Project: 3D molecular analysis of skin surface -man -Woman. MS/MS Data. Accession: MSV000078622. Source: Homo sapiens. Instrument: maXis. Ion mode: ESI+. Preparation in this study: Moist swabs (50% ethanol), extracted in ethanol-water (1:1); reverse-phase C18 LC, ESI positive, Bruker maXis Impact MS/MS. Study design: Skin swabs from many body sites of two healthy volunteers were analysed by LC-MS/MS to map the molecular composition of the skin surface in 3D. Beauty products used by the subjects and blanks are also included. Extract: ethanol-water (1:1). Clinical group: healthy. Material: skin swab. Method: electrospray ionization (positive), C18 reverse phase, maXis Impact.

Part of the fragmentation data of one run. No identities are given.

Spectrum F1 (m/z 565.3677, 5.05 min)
(177.0551, 0.419)
(219.0919, 0.270)
(267.1536, 0.270)
(275.1271, 0.258)
(296.8291, 0.258)
(331.1902, 0.473)
(355.1248, 0.258)
(367.2703, 0.258)
(399.8697, 0.347)
(486.3753, 0.281)
(534.9866, 0.270)
(562.3275, 0.365)
(563.3492, 1.000)
(565.3629, 0.707)

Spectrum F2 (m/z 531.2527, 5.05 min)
(125.0926, 0.500)
(180.0694, 0.692)
(247.1334, 0.500)
(302.8706, 0.513)
(404.2196, 0.616)
(437.2985, 0.513)
(456.2113, 0.474)
(459.2517, 0.667)
(481.1747, 0.513)
(509.7556, 0.628)
(510.2095, 0.487)
(526.0109, 0.616)
(529.2594, 0.539)
(529.3461, 1.000)

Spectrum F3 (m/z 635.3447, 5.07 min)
(305.1332, 0.589)
(365.1284, 0.578)
(367.2169, 0.478)
(409.2169, 0.589)
(517.6317, 0.456)
(522.1926, 0.500)
(527.6372, 0.533)
(591.6067, 0.522)
(595.2964, 0.533)
(606.1110, 0.478)
(609.3346, 0.600)
(633.2628, 0.533)
(633.3505, 1.000)
(635.3470, 0.833)

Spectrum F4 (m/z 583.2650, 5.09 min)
(120.9188, 0.402)
(210.1212, 0.393)
(228.1126, 0.367)
(253.1302, 0.376)
(324.8347, 0.385)
(324.9639, 0.376)
(337.1053, 0.419)
(384.8973, 0.367)
(395.2155, 0.573)
(465.1616, 0.385)
(468.8606, 0.436)
(528.1685, 0.461)
(581.3090, 0.385)
(583.2655, 1.000)

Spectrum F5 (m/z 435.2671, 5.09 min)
(147.1196, 0.282)
(149.9382, 0.186)
(187.1051, 0.234)
(199.0931, 0.186)
(214.8939, 0.261)
(227.0977, 0.176)
(299.9375, 0.218)
(334.2137, 0.245)
(359.1839, 0.319)
(399.2298, 0.245)
(401.2566, 0.186)
(433.2092, 0.213)
(433.2530, 0.362)
(435.2697, 1.000)

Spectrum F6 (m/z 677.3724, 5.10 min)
(335.1786, 0.575)
(337.0981, 0.830)
(337.1221, 0.479)
(355.2829, 0.532)
(365.1360, 1.000)
(385.1628, 0.532)
(391.1978, 0.489)
(391.2568, 0.500)
(434.4902, 0.553)
(523.2673, 0.489)
(543.2502, 0.542)
(615.3891, 0.521)
(668.7858, 0.585)
(675.3903, 0.521)

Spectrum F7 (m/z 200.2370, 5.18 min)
(105.9753, 0.275)
(111.9457, 0.442)
(163.0366, 0.275)
(181.0835, 0.267)
(182.9416, 0.325)
(200.2404, 1.000)

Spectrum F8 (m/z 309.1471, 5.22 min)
(95.0292, 0.198)
(105.0675, 0.214)
(107.0475, 0.193)
(116.0596, 0.218)
(153.0518, 0.193)
(155.0899, 0.226)
(159.0760, 0.214)
(162.0646, 0.370)
(163.1184, 0.251)
(213.0598, 0.243)
(213.1121, 0.202)
(227.2628, 0.247)
(239.1489, 0.226)
(309.1505, 1.000)

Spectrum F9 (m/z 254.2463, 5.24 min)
(101.0549, 0.272)
(125.0973, 0.228)
(135.0514, 0.285)
(139.1083, 0.266)
(175.0783, 0.279)
(185.9852, 0.279)
(193.0982, 0.272)
(194.1007, 0.215)
(202.0980, 0.228)
(236.2399, 0.209)
(237.1814, 0.260)
(237.2413, 0.253)
(252.1495, 0.203)
(254.2487, 1.000)

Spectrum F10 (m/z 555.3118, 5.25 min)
(215.0690, 0.366)
(230.1612, 0.299)
(277.2113, 0.388)
(287.1169, 0.358)
(338.1000, 0.306)
(362.9809, 0.351)
(408.2477, 0.321)
(489.2290, 0.351)
(523.0032, 0.343)
(531.0128, 0.410)
(553.2739, 0.351)
(553.2875, 0.313)
(553.3015, 0.291)
(555.3063, 1.000)

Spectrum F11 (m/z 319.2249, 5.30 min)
(135.8644, 0.415)
(164.0749, 0.245)
(202.9392, 0.367)
(250.9058, 0.238)
(257.8991, 0.320)
(261.1439, 0.252)
(262.3062, 0.292)
(275.1373, 0.272)
(277.1847, 0.292)
(283.2081, 0.292)
(317.1751, 0.245)
(317.2040, 0.381)
(317.2309, 0.245)
(319.2225, 1.000)

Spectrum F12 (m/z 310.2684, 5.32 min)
(97.9893, 0.175)
(119.1091, 0.237)
(125.0995, 0.184)
(139.1107, 0.140)
(235.8546, 0.189)
(236.1604, 0.189)
(239.1150, 0.197)
(245.1946, 0.162)
(265.1734, 0.149)
(287.1069, 0.219)
(295.1962, 0.206)
(308.1659, 0.140)
(308.2010, 0.232)
(310.2719, 1.000)

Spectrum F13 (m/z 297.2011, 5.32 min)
(103.0777, 0.750)
(121.1049, 0.846)
(155.1221, 0.924)
(181.0913, 1.000)
(191.0405, 0.789)
(207.1802, 0.866)
(212.9929, 0.712)
(213.2167, 0.924)
(225.1643, 0.885)
(244.2077, 0.789)
(245.7559, 0.693)
(274.1974, 0.769)
(276.2611, 0.904)
(278.1831, 0.750)

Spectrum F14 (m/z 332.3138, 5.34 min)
(198.9136, 0.137)
(220.0982, 0.141)
(223.0906, 0.162)
(247.1434, 0.174)
(250.2507, 0.220)
(256.0584, 0.174)
(275.0683, 0.191)
(289.1544, 0.137)
(293.1539, 0.174)
(294.0007, 0.149)
(294.2636, 0.174)
(300.1170, 0.212)
(317.2144, 0.149)
(332.3184, 1.000)

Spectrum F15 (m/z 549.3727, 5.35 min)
(147.0473, 0.595)
(267.0957, 0.595)
(291.1343, 0.619)
(304.2827, 0.476)
(306.2962, 0.548)
(309.1627, 0.488)
(319.9249, 0.500)
(323.1047, 0.464)
(337.1133, 0.417)
(425.1651, 0.429)
(441.0994, 0.536)
(531.3141, 0.476)
(547.3058, 0.548)
(547.3471, 1.000)

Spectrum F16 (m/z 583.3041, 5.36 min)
(231.0499, 0.316)
(305.1650, 0.265)
(338.0964, 0.323)
(354.0235, 0.250)
(372.2001, 0.294)
(401.0054, 0.243)
(424.7996, 0.265)
(519.3048, 0.243)
(544.2481, 0.265)
(580.3051, 0.265)
(581.2260, 0.302)
(581.2830, 0.287)
(581.6723, 0.331)
(583.3062, 1.000)

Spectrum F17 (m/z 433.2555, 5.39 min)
(91.0533, 0.342)
(159.1134, 0.325)
(173.1059, 0.398)
(225.1192, 0.406)
(259.1021, 0.366)
(290.1802, 0.358)
(333.2643, 0.406)
(335.7032, 0.333)
(353.1922, 0.317)
(375.1737, 0.293)
(413.9777, 0.333)
(430.9828, 0.382)
(431.2313, 0.325)
(433.2564, 1.000)

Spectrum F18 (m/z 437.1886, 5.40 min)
(129.0569, 0.209)
(157.0587, 0.200)
(183.2183, 0.217)
(239.0990, 0.209)
(258.2662, 0.204)
(355.9050, 0.200)
(377.2385, 0.200)
(378.6779, 0.217)
(417.2264, 0.222)
(420.2247, 0.226)
(435.2008, 0.213)
(435.2620, 0.230)
(435.3400, 0.196)
(437.1905, 1.000)

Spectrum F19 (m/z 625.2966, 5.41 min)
(205.0879, 0.769)
(206.0581, 0.769)
(220.9250, 0.750)
(227.1271, 1.000)
(261.1015, 0.923)
(267.1241, 0.885)
(295.1578, 0.750)
(421.2657, 0.904)
(555.3207, 0.789)
(570.6352, 0.750)
(589.2846, 0.846)
(591.2817, 0.866)
(622.4150, 0.827)
(623.4086, 0.769)

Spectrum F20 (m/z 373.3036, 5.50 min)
(152.9558, 0.172)
(157.8585, 0.205)
(164.0420, 0.158)
(213.0832, 0.205)
(227.0559, 0.172)
(233.9148, 0.209)
(254.2471, 0.875)
(279.1003, 0.177)
(315.1971, 0.214)
(335.1826, 0.195)
(357.0524, 0.153)
(367.1988, 0.205)
(371.1836, 0.163)
(373.3058, 1.000)

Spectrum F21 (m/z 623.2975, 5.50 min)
(125.0952, 0.572)
(226.9479, 0.572)
(267.9584, 0.779)
(309.2572, 0.702)
(338.1003, 0.507)
(339.1808, 0.884)
(349.2020, 0.558)
(465.2522, 0.624)
(510.4356, 0.650)
(528.7734, 0.572)
(531.9493, 0.572)
(566.2241, 0.624)
(609.3704, 0.533)
(621.4026, 1.000)

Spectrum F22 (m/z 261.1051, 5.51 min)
(102.8758, 0.612)
(123.0026, 1.000)
(161.1362, 0.632)
(192.9491, 0.796)
(216.0920, 0.980)
(223.1441, 0.571)
(227.0529, 0.632)
(243.7882, 0.306)
(244.1364, 0.632)
(244.9331, 0.714)
(259.1314, 0.530)

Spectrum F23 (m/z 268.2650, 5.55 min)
(77.9164, 0.046)
(141.1225, 0.312)
(172.0001, 0.083)
(185.1337, 0.486)
(230.9801, 0.321)
(233.2270, 0.248)
(235.1275, 0.431)
(239.2656, 0.156)
(245.1415, 0.514)
(251.2053, 0.404)
(268.2636, 1.000)

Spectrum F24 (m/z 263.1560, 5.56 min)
(121.0698, 0.453)
(171.0070, 0.258)
(173.8662, 0.211)
(216.0858, 0.242)
(220.7568, 0.078)
(246.1490, 0.344)
(254.1380, 0.391)
(261.0248, 0.273)
(261.1118, 1.000)

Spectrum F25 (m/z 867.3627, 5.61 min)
(177.0506, 0.046)
(178.0584, 0.036)
(214.1442, 0.038)
(221.1115, 0.036)
(265.9284, 0.040)
(391.2047, 0.041)
(433.2993, 0.038)
(438.1976, 0.047)
(452.9689, 0.038)
(453.1663, 1.000)
(454.1731, 0.250)
(454.2213, 0.048)
(455.1746, 0.143)
(851.4952, 0.038)

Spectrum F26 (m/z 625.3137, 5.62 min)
(133.0901, 0.109)
(149.0959, 0.097)
(223.1496, 0.120)
(276.0291, 0.102)
(331.2109, 0.091)
(359.2399, 0.100)
(421.2131, 0.086)
(437.1842, 0.111)
(439.2069, 0.118)
(451.2258, 0.134)
(556.2082, 0.127)
(623.3427, 0.093)
(623.3824, 0.118)
(625.3187, 1.000)

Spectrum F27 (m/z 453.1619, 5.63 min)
(125.0615, 0.226)
(138.1169, 0.121)
(203.1801, 0.165)
(211.0827, 0.157)
(221.1176, 0.145)
(231.0768, 0.125)
(295.8595, 0.133)
(334.6792, 0.125)
(371.2211, 0.202)
(372.2649, 0.161)
(385.1935, 0.129)
(411.1599, 0.137)
(451.2599, 0.161)
(453.1686, 1.000)

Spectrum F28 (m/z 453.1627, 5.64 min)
(137.1365, 0.144)
(249.1812, 0.167)
(302.0715, 0.170)
(314.2365, 0.141)
(320.9507, 0.144)
(323.1796, 0.144)
(339.3271, 0.144)
(339.6829, 0.185)
(340.2847, 0.137)
(343.1435, 0.207)
(419.2553, 0.152)
(433.2631, 0.193)
(451.4294, 0.144)
(453.1660, 1.000)

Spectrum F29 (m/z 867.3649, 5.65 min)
(161.0880, 0.258)
(267.0858, 0.195)
(336.2216, 0.190)
(350.9929, 0.213)
(437.2077, 0.204)
(453.1704, 1.000)
(453.2288, 0.177)
(454.1679, 0.439)
(476.1982, 0.190)
(545.2236, 0.172)
(669.8774, 0.199)
(673.2610, 0.195)
(712.7841, 0.177)
(865.5281, 0.195)

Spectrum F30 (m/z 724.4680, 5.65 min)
(217.0379, 0.205)
(217.1434, 0.211)
(226.1629, 0.232)
(387.1967, 0.205)
(415.2426, 0.211)
(436.7583, 0.211)
(436.9788, 0.254)
(437.1901, 1.000)
(438.2006, 0.968)
(438.9740, 0.265)
(537.2685, 0.276)
(662.4340, 0.260)
(714.3685, 0.205)
(721.4557, 0.205)
